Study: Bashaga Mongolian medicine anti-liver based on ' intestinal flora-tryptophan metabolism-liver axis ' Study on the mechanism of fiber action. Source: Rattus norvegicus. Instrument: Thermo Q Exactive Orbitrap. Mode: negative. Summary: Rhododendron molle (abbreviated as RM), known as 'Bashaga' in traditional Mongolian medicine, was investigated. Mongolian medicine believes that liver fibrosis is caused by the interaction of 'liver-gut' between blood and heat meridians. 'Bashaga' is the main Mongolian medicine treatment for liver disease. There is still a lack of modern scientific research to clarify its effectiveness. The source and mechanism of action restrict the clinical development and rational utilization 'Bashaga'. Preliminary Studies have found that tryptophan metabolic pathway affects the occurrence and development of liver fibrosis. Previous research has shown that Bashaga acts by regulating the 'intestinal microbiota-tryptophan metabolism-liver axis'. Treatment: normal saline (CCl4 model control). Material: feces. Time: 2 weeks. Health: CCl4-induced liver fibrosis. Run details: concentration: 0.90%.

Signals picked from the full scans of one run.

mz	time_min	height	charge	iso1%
433.3321	7.21	5.1e5	1	32
461.3272	7.21	2.9e5	1	32
511.3280	7.21	1.0e5	-	-
262.8582	7.21	8.1e4	-	-
357.2651	7.21	5.9e4	-	-
326.8299	7.21	5.5e4	-	-
191.9312	7.21	5.4e4	-	-
212.9871	7.21	3.8e4	-	-
163.9125	7.21	3.4e4	-	-
222.8294	7.25	5.2e5	-	-
180.9181	7.25	4.2e5	-	-
291.1601	7.25	3.5e5	-	-
240.9017	7.25	3.1e5	-	-
625.2466	7.25	3.1e5	1	35
277.1444	7.25	3.0e5	-	-
699.3801	7.25	2.7e5	1	33
178.9150	7.25	1.8e5	-	-
215.8801	7.25	1.7e5	-	-
213.8825	7.25	1.2e5	-	-
652.2652	7.25	1.1e5	-	-
199.8861	7.25	9.6e4	-	-
618.2859	7.25	8.0e4	-	-
341.2697	7.25	7.7e4	-	-
198.8076	7.25	6.9e4	-	-
608.2570	7.25	6.5e4	-	-
569.1926	7.28	5.1e5	-	-
212.8841	7.28	4.9e5	-	-
595.1848	7.28	3.5e5	-	-
136.8904	7.28	3.4e5	-	-
550.2087	7.28	3.3e5	-	-
698.1329	7.28	3.2e5	-	-
638.2004	7.28	2.9e5	-	-
347.2228	7.28	2.9e5	-	-
510.2369	7.28	2.9e5	-	-
588.2531	7.28	2.6e5	-	-
542.1738	7.28	2.5e5	-	-
582.2348	7.28	2.5e5	-	-
120.8976	7.28	2.0e5	-	-
632.1878	7.28	1.9e5	-	-
593.2063	7.28	1.9e5	-	-
598.2073	7.28	1.8e5	-	-
605.2434	7.28	1.7e5	-	-
135.8936	7.28	1.6e5	-	-
605.1700	7.28	1.6e5	-	-
136.8620	7.28	1.5e5	-	-
592.1956	7.28	1.5e5	-	-
113.0697	7.28	1.4e5	-	-
515.2737	7.28	1.3e5	-	-
328.0519	7.28	1.0e5	-	-
193.0862	7.28	1.0e5	-	-
159.8858	7.28	9.7e4	-	-
209.0660	7.28	4.8e4	-	-
166.0216	7.28	4.2e4	-	-
637.1804	7.32	2.1e5	-	-
502.2933	7.32	1.0e5	-	-
481.3535	7.32	8.8e4	-	-
129.9351	7.32	8.5e4	-	-
523.3640	7.32	7.9e4	-	-
624.4567	7.32	3.5e4	-	-
200.8048	7.32	3.3e4	-	-
447.2518	7.32	2.8e4	-	-
564.3326	7.35	3.7e5	-	-
333.2047	7.35	2.4e5	-	-
573.3791	7.35	2.4e5	-	-
725.3962	7.35	1.5e5	-	-
495.2784	7.35	1.0e5	-	-
196.9257	7.35	6.5e4	-	-
567.2023	7.39	1.1e5	-	-
431.3166	7.39	1.0e5	-	-
279.2329	7.39	6.2e4	-	-
323.2229	7.39	5.7e4	-	-
335.2228	7.39	4.1e4	-	-
131.0701	7.39	4.1e4	-	-
432.0694	7.43	3.5e5	-	-
434.0662	7.43	2.9e5	-	-
112.9843	7.43	2.4e5	-	-
517.0828	7.43	2.0e5	1	12
406.1214	7.43	2.0e5	-	-
339.2151	7.43	1.7e5	-	-
423.1119	7.43	1.7e5	-	-
416.1506	7.43	1.2e5	-	-
534.0731	7.43	1.0e5	-	-
456.1309	7.43	8.4e4	-	-
436.0625	7.43	7.0e4	-	-
441.1925	7.43	4.6e4	-	-
698.9095	7.43	4.6e4	-	-
608.3180	7.46	4.8e5	-	-
530.3019	7.46	4.0e5	-	-
640.2551	7.46	2.2e5	-	-
686.2600	7.46	1.7e5	-	-
590.3463	7.46	1.2e5	-	-
657.2458	7.46	9.9e4	-	-
244.8966	7.46	8.7e4	-	-
315.2541	7.50	2.7e5	-	-
257.8191	7.50	2.1e5	-	-
471.3117	7.50	1.9e5	-	-
184.9015	7.50	4.2e4	-	-
282.8411	7.50	3.6e4	-	-
359.2238	7.50	3.2e4	-	-
539.3032	7.50	3.0e4	-	-
